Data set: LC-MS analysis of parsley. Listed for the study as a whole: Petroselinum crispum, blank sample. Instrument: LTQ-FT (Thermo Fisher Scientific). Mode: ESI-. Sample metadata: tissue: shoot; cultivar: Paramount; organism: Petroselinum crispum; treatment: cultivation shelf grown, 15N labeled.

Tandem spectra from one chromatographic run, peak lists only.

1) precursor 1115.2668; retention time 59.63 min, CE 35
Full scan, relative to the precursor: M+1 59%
1097.278,1 1083.450,1 1072.087,29 1071.073,18 1030.144,4 1029.161,9 1028.246,100 1027.279,85 986.382,5 985.299,2 864.112,2 863.256,2

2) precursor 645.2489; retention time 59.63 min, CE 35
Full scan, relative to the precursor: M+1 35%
613.262,100 601.364,14 569.299,7 522.277,2 521.413,1 490.354,3

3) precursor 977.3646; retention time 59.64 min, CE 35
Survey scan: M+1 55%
945.240,2 933.523,100

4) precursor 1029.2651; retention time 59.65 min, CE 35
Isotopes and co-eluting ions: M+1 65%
997.757,1 986.297,100 985.285,31 969.863,8 944.411,4 942.000,2 905.938,2 893.364,1 889.388,3 878.046,3 747.386,1 745.442,2 681.203,1 661.088,1 587.385,2 552.133,2 535.406,2 496.192,2

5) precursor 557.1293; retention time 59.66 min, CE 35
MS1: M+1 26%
535.097,2 527.441,1 513.158,100 471.253,2 469.099,1 349.130,2

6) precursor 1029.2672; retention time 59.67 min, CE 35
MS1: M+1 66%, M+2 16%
1012.014,9 997.437,2 986.384,100 985.710,24 957.348,5 956.402,1 915.582,2 899.395,3 804.150,5 647.462,2 588.164,2

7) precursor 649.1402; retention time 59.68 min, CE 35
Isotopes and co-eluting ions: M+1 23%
632.372,58 631.290,33 627.964,10 618.294,36 617.336,100 606.324,62 605.324,25 599.473,7 588.328,12 575.436,7 574.360,13 573.270,31 525.202,9 505.381,6 493.443,10 492.208,11 345.248,8 296.257,6

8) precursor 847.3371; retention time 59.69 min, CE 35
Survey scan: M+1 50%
829.460,6 803.768,1 803.154,6 801.158,2 671.439,1 577.452,8 563.227,44 545.296,100 431.139,2 301.235,5 283.306,1 269.099,31

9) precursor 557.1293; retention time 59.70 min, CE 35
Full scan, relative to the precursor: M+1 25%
540.432,3 535.750,5 527.365,3 514.215,100 513.503,31 512.417,1 472.293,1 458.503,1 350.389,2 163.074,1

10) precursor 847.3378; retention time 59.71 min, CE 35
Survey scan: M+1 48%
829.327,3 803.288,4 727.400,1 577.409,6 563.309,39 545.219,100 527.256,2 443.308,1 431.118,2 301.309,5 269.165,24 268.159,1

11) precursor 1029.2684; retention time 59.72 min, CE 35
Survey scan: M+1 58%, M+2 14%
1012.707,1 1011.529,3 997.327,1 986.207,100 985.431,38 983.131,2 970.578,1 969.633,2 944.353,1 927.086,4 896.344,3 863.948,1 836.619,3 822.087,3 719.585,1 661.224,2 659.288,1 308.959,2

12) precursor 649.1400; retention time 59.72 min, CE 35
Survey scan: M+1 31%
632.352,44 631.314,34 618.186,44 617.239,100 613.261,12 606.394,76 605.331,31 574.238,10 573.305,54 570.136,9 558.748,14 555.782,14 531.396,10 526.336,9 512.362,14 491.318,8 461.171,12 275.090,13

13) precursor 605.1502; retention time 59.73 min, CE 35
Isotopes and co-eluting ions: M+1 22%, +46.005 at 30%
587.470,8 586.343,1 564.354,1 563.234,60 561.326,3 560.334,2 545.272,36 543.532,2 473.289,35 455.291,2 443.301,4 431.235,1 419.259,2 311.085,4 269.145,100

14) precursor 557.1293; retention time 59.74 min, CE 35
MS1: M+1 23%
540.197,2 539.133,3 535.687,17 527.267,1 514.198,100 513.500,24 472.316,4 470.302,1 350.065,3

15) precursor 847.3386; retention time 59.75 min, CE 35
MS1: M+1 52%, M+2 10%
829.432,5 803.195,3 727.438,1 577.420,4 563.286,43 545.230,100 443.311,1 431.095,2 301.284,4 269.055,29

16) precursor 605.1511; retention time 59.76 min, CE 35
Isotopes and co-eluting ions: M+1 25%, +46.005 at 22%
587.281,8 586.309,3 569.583,1 563.236,81 561.270,3 560.480,2 545.252,42 543.352,2 516.274,1 473.295,35 455.199,2 443.328,6 431.302,1 419.307,4 418.376,1 401.215,1 311.129,5 269.057,100

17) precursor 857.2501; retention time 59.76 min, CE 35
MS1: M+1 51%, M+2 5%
839.472,2 838.537,2 831.962,2 827.577,2 825.207,2 820.362,1 814.729,1 813.926,3 813.290,100 812.428,28 795.278,4 793.041,3 765.396,2 717.420,2 705.582,2 620.661,3 607.336,2 587.246,9

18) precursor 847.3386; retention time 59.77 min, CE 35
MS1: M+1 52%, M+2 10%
830.517,1 829.384,4 727.424,1 578.492,2 577.345,5 564.320,11 563.241,48 546.279,24 545.214,100 431.201,2 301.303,5 283.269,1 270.031,4 269.028,31

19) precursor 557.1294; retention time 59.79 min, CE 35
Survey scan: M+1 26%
540.334,1 539.604,2 536.290,1 535.632,10 514.228,100 513.569,37 472.199,3 469.438,2 350.118,2 227.134,1

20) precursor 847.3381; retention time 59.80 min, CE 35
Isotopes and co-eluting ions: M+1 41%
830.461,2 829.378,5 578.407,1 577.367,5 564.367,9 563.260,41 546.361,24 545.272,100 431.304,2 301.231,5 270.128,4 269.084,29

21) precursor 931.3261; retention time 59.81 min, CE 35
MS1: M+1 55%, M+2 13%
912.967,43 912.143,22 903.035,29 899.820,30 887.524,98 869.534,23 855.067,26 842.796,25 825.244,100 733.814,80 654.221,26 629.286,56 605.216,25 587.338,40 563.181,28 545.093,24 523.259,52 455.231,26

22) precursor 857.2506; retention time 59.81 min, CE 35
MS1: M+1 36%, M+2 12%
839.067,10 824.304,4 815.595,4 813.409,100 812.581,19 810.872,5 798.297,2 795.308,2 771.395,4 761.596,2 755.129,5 711.536,2 681.274,3 605.087,4 597.457,3 587.248,14 563.501,3 349.086,2

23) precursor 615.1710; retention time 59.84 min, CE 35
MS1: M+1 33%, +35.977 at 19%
597.327,5 571.415,18 553.305,15 532.321,4 513.219,31 509.314,13 471.243,100 469.336,88 468.453,19 467.325,9 451.194,16 427.291,38 425.233,17 389.250,5 367.128,5 349.153,8 325.137,9 307.153,13

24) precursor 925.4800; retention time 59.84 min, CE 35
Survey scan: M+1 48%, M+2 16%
901.264,2 892.463,1 881.137,2 805.521,4 763.527,100 701.617,6 613.464,2 595.475,6 571.549,1 569.597,8 551.555,3 549.564,3 537.497,2 523.613,2 483.572,8

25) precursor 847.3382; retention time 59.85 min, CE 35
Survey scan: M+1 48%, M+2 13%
830.547,2 829.491,6 578.265,1 577.393,6 564.313,15 563.217,40 546.269,27 545.211,100 445.317,1 431.251,2 301.285,4 270.044,5 269.120,30

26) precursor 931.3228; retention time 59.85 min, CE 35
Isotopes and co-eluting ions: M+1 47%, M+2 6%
916.875,8 909.475,9 887.387,100 885.372,18 869.482,16 868.515,13 806.440,14 799.829,13 787.516,9 785.283,13 755.461,14 737.056,13 717.356,14 627.469,17 588.159,16 587.320,54 521.390,8 309.131,8

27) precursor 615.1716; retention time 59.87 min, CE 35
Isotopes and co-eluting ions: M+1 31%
597.070,2 583.337,3 571.345,6 553.240,22 513.228,33 509.342,15 482.906,2 471.256,100 469.342,79 468.384,13 467.261,4 451.191,26 427.292,41 425.299,8 389.198,7 349.311,10 325.208,8 307.231,14

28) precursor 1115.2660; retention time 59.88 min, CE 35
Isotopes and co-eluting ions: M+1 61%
1099.727,3 1098.685,2 1073.040,35 1031.742,2 1030.959,8 1029.334,100 1028.005,21 1026.908,5 987.370,2 986.412,1 979.520,1 909.204,1 865.153,2 709.612,2 563.202,1

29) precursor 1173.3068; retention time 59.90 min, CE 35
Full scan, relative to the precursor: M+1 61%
1154.920,6 1141.530,3 1140.674,7 1129.169,100 1112.481,7 1088.841,2 1087.230,3 1086.569,4 1075.094,3 964.986,5 944.247,4 898.592,3 879.399,3 835.073,6 825.876,4 777.369,2 761.235,13 717.269,2

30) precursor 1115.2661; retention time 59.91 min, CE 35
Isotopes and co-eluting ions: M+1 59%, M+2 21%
1099.396,3 1073.101,30 1072.126,21 1071.374,5 1054.578,2 1045.204,1 1032.697,3 1031.209,6 1030.257,9 1029.194,100 1028.217,60 1027.383,10 987.688,2 986.607,5 908.134,1 807.435,2 728.552,2 725.597,1

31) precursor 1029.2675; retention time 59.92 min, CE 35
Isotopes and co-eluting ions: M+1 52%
1011.162,2 985.218,100 943.416,1 847.805,2 821.038,2 677.255,1 367.037,1

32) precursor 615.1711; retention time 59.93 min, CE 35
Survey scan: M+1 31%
597.233,5 587.433,6 571.326,19 570.310,4 553.390,19 513.320,31 509.206,15 492.231,15 471.235,100 469.204,96 468.444,7 451.290,26 427.307,58 425.170,15 389.204,5 349.205,12 325.217,8 307.201,14

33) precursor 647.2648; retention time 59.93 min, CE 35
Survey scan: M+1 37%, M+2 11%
615.347,100 614.500,12 603.339,2 571.430,17 570.432,1 523.243,8 491.208,2

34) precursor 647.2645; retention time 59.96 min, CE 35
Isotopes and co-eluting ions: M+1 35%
615.310,100 614.487,17 603.391,1 571.306,18 523.280,6 491.299,1

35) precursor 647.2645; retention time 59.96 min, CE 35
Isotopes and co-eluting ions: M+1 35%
616.294,100 615.309,89 572.354,14 571.365,13 524.276,5 523.271,6 492.147,1 491.119,1

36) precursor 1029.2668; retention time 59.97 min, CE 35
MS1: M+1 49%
1010.665,1 999.474,1 985.364,100 983.583,2 967.210,6 949.684,2 943.368,2 864.361,2 806.842,2 658.341,1 616.961,1 327.262,1

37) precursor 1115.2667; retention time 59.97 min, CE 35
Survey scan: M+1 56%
1099.327,2 1098.447,4 1073.143,19 1072.489,12 1054.580,4 1030.766,2 1030.062,2 1029.209,100 1028.210,47 987.241,3 889.164,1 746.073,2 647.160,1 419.291,3 368.268,1

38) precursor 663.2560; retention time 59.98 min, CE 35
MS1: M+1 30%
645.174,16 631.321,85 630.702,19 619.411,24 617.155,3 613.299,6 589.385,6 587.264,9 540.254,4 539.274,100 527.385,18 526.387,7 525.514,4 507.193,12 495.387,5 451.443,2 359.340,2 357.224,18

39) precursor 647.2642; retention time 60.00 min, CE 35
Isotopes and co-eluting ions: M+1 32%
615.310,100 614.534,14 571.302,16 523.390,6 491.318,1

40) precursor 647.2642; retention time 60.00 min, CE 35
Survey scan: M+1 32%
616.293,65 615.300,100 572.330,9 571.378,12 524.308,4 523.249,7

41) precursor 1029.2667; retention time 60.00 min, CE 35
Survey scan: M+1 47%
998.430,2 985.288,100 945.046,2 942.313,2 863.932,1 703.308,3 605.417,2

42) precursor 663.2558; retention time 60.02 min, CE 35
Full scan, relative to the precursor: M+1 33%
645.296,20 631.294,100 619.497,21 613.342,8 603.247,2 601.461,2 589.371,5 587.315,9 569.233,2 539.357,62 538.753,7 527.399,19 526.254,8 507.278,7 495.372,3 494.099,2 450.135,2 357.221,21

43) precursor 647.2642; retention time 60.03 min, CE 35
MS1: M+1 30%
616.318,95 615.321,100 572.373,15 571.404,13 524.272,5 523.281,7 492.278,1

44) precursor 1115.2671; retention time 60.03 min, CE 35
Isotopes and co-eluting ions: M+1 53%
1097.328,2 1082.540,1 1071.075,33 1053.349,1 1029.223,6 1027.310,100 1026.704,7 985.337,2 863.041,2 568.288,3

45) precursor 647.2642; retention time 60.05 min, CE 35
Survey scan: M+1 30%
617.310,58 616.291,100 573.436,8 572.375,12 571.336,1 525.348,3 524.316,5 523.273,2

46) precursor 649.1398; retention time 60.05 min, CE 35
617.328,24 616.257,100 573.451,3 572.359,9 571.409,1 525.274,2 524.297,4 523.243,1

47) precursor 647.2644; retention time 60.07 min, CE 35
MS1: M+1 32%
617.327,100 616.361,67 615.499,7 605.438,2 573.480,13 572.375,10 571.286,3 525.377,3 524.302,4 523.450,1 493.345,1

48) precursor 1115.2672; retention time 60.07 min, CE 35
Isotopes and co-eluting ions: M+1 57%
1097.029,1 1071.171,22 1053.633,2 1029.053,4 1027.252,100 998.947,3 985.398,5 943.345,1 907.507,1 882.572,1 863.081,4 659.360,1 646.366,1 367.161,1

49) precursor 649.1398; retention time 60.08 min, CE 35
617.280,17 616.283,100 573.404,2 572.359,12 571.496,1 524.287,5 523.446,1

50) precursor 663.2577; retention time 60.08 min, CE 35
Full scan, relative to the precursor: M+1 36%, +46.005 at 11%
645.275,17 635.119,5 631.384,100 619.250,17 608.264,4 589.422,3 587.351,6 539.313,39 537.371,4 535.679,3 527.292,12 526.329,13 506.953,6 495.099,10 493.932,3 482.325,5 481.358,3 357.239,21

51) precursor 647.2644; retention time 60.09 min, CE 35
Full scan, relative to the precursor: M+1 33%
617.318,100 616.478,24 615.569,5 605.345,2 573.353,12 572.337,4 571.361,2 525.288,4 524.351,3

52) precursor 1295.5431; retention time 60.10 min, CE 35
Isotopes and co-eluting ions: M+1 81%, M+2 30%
1105.714,100

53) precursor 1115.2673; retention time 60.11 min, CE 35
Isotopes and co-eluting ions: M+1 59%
1097.281,2 1071.065,24 1039.258,3 1028.974,2 1027.251,100 1025.448,3 985.368,8 934.292,3 925.726,2 863.409,2 659.429,2 607.303,2 367.101,3

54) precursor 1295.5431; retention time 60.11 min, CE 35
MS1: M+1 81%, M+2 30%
1278.621,13 1252.602,69 1232.935,100 564.198,16

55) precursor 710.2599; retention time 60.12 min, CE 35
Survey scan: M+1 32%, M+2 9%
692.376,20 691.315,68 690.457,28 678.283,61 677.225,65 665.470,19 649.551,77 648.222,23 646.359,28 616.294,43 590.637,25 588.410,25 587.024,100 555.038,49 489.301,19 485.546,50 417.362,41 415.399,39

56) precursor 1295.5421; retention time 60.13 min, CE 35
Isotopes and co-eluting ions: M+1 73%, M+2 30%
1263.340,25 1219.521,100

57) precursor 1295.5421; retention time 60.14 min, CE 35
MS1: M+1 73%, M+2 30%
1200.331,19 903.693,29 746.295,100 629.488,15 457.399,28

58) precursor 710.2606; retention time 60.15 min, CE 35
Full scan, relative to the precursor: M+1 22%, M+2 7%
692.145,52 678.363,25 677.262,44 666.089,72 664.557,23 650.471,32 647.659,49 634.222,39 633.322,47 620.480,24 606.653,21 587.292,100 586.114,23 572.365,20 533.635,30 505.530,36 487.537,25 320.190,20

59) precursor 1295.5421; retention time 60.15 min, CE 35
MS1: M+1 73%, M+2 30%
1279.504,100 1265.686,23 867.458,13 701.516,16 615.341,9

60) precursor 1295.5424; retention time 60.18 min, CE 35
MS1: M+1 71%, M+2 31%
1194.024,43 805.783,100 705.499,86

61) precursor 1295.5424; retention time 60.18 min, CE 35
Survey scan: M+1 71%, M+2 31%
1277.927,14 1277.071,11 1264.390,100 1204.257,44

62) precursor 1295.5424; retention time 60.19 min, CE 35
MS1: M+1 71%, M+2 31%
1279.754,5 1265.282,68 1252.841,65 1237.537,100 1233.531,21 1057.399,43

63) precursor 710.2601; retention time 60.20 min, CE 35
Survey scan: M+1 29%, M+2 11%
692.678,100 678.437,45 665.244,73 660.159,33 648.301,32 605.585,29 588.307,69 587.195,78 572.347,24 554.315,56 546.349,33 540.482,31 529.776,56 520.305,28 476.584,31 379.372,37 269.143,22 263.182,35

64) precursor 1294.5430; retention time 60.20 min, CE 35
1226.043,100 1125.325,13 1056.598,82

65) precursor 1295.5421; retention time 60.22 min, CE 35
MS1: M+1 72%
1279.503,10 1265.552,57 1259.200,97 1236.426,39 1234.139,21 1233.523,52 1163.984,43 1047.551,100 1009.440,11 589.318,17

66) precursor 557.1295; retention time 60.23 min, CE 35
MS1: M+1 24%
538.802,6 530.557,16 529.314,46 528.343,53 518.914,19 517.472,5 514.536,9 513.225,100 512.203,43 510.980,13 497.054,12 437.031,14 420.292,43 387.334,49 288.109,18 255.244,27

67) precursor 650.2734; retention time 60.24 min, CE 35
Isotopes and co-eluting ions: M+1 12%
618.352,100 617.478,58 616.552,12 615.541,2 574.391,14 573.346,6 572.436,4 526.292,6 525.315,4 524.246,1 494.359,1 493.297,1

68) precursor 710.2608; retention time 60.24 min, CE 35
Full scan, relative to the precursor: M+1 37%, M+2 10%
701.793,56 693.323,59 692.341,28 679.339,36 667.440,51 649.390,59 647.292,37 635.244,25 631.277,26 605.317,27 588.289,100 587.000,29 507.606,59 465.311,60 453.390,28 425.680,28 371.320,32 255.260,27

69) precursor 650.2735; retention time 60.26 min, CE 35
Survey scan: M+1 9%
618.328,100 617.388,58 616.573,15 615.439,2 574.407,13 573.364,8 572.405,3 526.373,5 525.396,6 524.229,2 494.383,1

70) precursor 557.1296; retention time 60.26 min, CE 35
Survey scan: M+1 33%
543.369,19 539.408,100 537.045,22 532.006,21 527.579,39 525.313,16 515.258,25 513.262,89 483.003,31 471.090,15 469.070,27 404.194,31 380.392,6 315.247,43 312.121,16 264.753,5

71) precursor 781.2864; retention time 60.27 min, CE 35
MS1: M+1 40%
763.393,72 758.706,9 745.597,12 737.333,100 735.798,49 734.913,11 709.568,9 705.369,17 682.373,9 679.466,9 656.064,14 647.381,10 629.706,12 587.441,12 545.116,21 447.134,15 408.442,16 367.444,10

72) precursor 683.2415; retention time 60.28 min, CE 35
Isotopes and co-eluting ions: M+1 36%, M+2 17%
664.787,87 655.705,38 651.262,100 639.308,71 638.414,31 594.701,39 591.706,50 590.290,32 578.627,40 574.154,62 521.358,55 505.458,31 503.294,62 477.458,32 475.397,25 461.490,28 351.081,65 287.174,96

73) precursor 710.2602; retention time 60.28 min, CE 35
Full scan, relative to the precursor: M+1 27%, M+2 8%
693.210,92 689.214,57 679.415,35 669.274,25 667.372,100 656.113,32 650.703,49 648.345,37 647.466,57 635.314,94 627.186,25 615.498,43 603.841,49 595.576,42 588.270,85 548.368,23 455.087,23 405.214,23

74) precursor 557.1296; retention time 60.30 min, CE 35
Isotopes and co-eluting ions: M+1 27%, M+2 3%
543.666,33 539.544,21 538.445,100 530.163,47 525.443,39 514.990,87 511.262,87 483.730,86 481.327,22 468.134,45 433.386,56 310.047,45 197.092,39
